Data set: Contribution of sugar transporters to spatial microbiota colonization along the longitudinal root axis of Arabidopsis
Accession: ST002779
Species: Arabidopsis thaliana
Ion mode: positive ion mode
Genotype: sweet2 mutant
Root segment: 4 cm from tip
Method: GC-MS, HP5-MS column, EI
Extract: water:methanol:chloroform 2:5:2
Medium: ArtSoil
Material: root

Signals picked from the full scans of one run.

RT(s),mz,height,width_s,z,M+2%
707,363.1,1.8e4,2,1,8
707,383.2,2.4e4,2,1,11
708,148.1,2.0e5,2,1,2
708,174.1,8.1e4,2,1,5
708,133.1,1.6e4,2,-,-
713,71.1,1.1e4,2,-,-
716,306.1,1.4e4,2,-,-
716,117.0,1.3e4,2,-,-
716,205.1,1.2e4,2,1,-
722,239.0,2.7e4,1,1,10
723,342.1,3.9e4,1,1,15
731,128.1,2.7e4,2,-,-
731,246.1,1.3e5,2,1,9
731,156.0,2.2e4,2,1,16
731,230.1,1.4e4,2,1,13
737,218.1,1.2e4,2,1,11
748,326.1,1.0e4,1,1,19
760,73.1,6.1e4,2,-,-
760,116.1,3.4e4,2,-,-
760,132.1,2.0e4,2,-,-
760,231.1,3.4e4,2,1,13
760,141.1,1.9e4,2,1,11
760,188.1,1.8e4,2,1,22
760,117.0,1.2e4,2,-,-
769,103.0,1.7e4,2,1,-
769,217.1,1.8e4,2,1,10
769,307.1,1.4e4,2,1,16
772,173.1,1.5e4,2,1,-
774,268.1,1.3e4,2,1,-
774,199.1,1.5e4,2,1,8
775,277.2,3.7e4,2,1,-
775,292.2,1.8e4,2,1,7
778,97.1,2.1e4,2,1,23
781,100.1,2.8e4,2,-,-
782,217.1,7.4e4,2,1,9
782,204.1,7.4e4,2,1,9
782,73.1,7.1e4,2,1,-
782,333.2,1.9e4,1,1,14
782,191.1,1.5e4,2,1,11
782,129.0,1.3e4,2,-,-
782,189.0,1.1e4,2,1,-
795,228.1,1.1e4,1,-,-
795,217.1,1.8e5,2,-,-
795,73.1,1.5e5,2,1,-
795,205.1,9.5e4,2,1,13
795,319.1,9.0e4,2,1,16
795,103.0,6.5e4,2,1,6
795,218.1,5.0e4,2,-,-
795,129.0,4.4e4,2,-,-
795,203.1,3.9e4,1,-,-
795,189.1,3.8e4,2,-,-
795,227.1,3.8e4,1,-,-
795,204.1,3.7e4,2,-,-
795,117.0,2.6e4,2,1,11
795,219.1,2.0e4,2,1,-
795,317.2,1.9e4,2,1,-
795,133.0,1.9e4,2,-,-
795,156.1,1.8e4,2,-,-
795,191.0,1.7e4,2,1,11
795,277.1,1.6e4,2,1,17
795,243.1,1.5e4,2,1,23
795,128.0,1.5e4,2,-,-
795,229.1,1.0e4,2,-,-
796,307.1,5.8e4,2,1,14
796,155.1,2.0e4,2,-,-
796,332.1,1.4e4,2,1,22
796,186.1,1.4e4,2,1,-
806,117.1,1.7e4,3,1,11
810,171.1,1.1e4,2,1,-
811,292.1,1.5e4,2,-,-
811,217.1,2.9e4,2,-,-
811,333.1,1.7e4,2,-,-
811,103.0,1.3e4,3,1,-
811,205.1,2.5e4,2,1,-
812,299.1,3.2e4,2,1,-
812,357.1,3.2e4,2,1,13
814,156.1,2.7e5,2,1,5
814,73.1,1.4e5,3,-,-
814,155.1,1.3e5,2,-,-
814,245.1,8.7e4,2,1,8
814,203.1,3.3e4,2,-,-
814,131.0,2.9e4,3,-,-
814,128.1,2.2e4,2,-,-
814,347.2,2.2e4,2,1,16
814,74.1,1.9e4,3,-,-
814,229.1,1.6e4,2,-,-
814,126.0,1.6e4,2,-,-
814,145.1,1.4e4,2,-,-
814,133.0,1.4e4,4,-,-
814,139.0,1.2e4,2,-,-
814,100.0,1.2e4,2,-,-
814,114.1,1.1e4,2,-,-
814,230.1,1.1e4,2,-,-
814,227.1,1.2e4,2,-,-
814,232.1,1.7e4,2,-,-
815,217.1,1.4e5,2,1,11
815,450.2,1.3e4,2,1,27
821,295.0,1.1e4,1,1,11
825,292.1,1.4e4,2,1,14
829,91.0,1.1e4,2,-,-
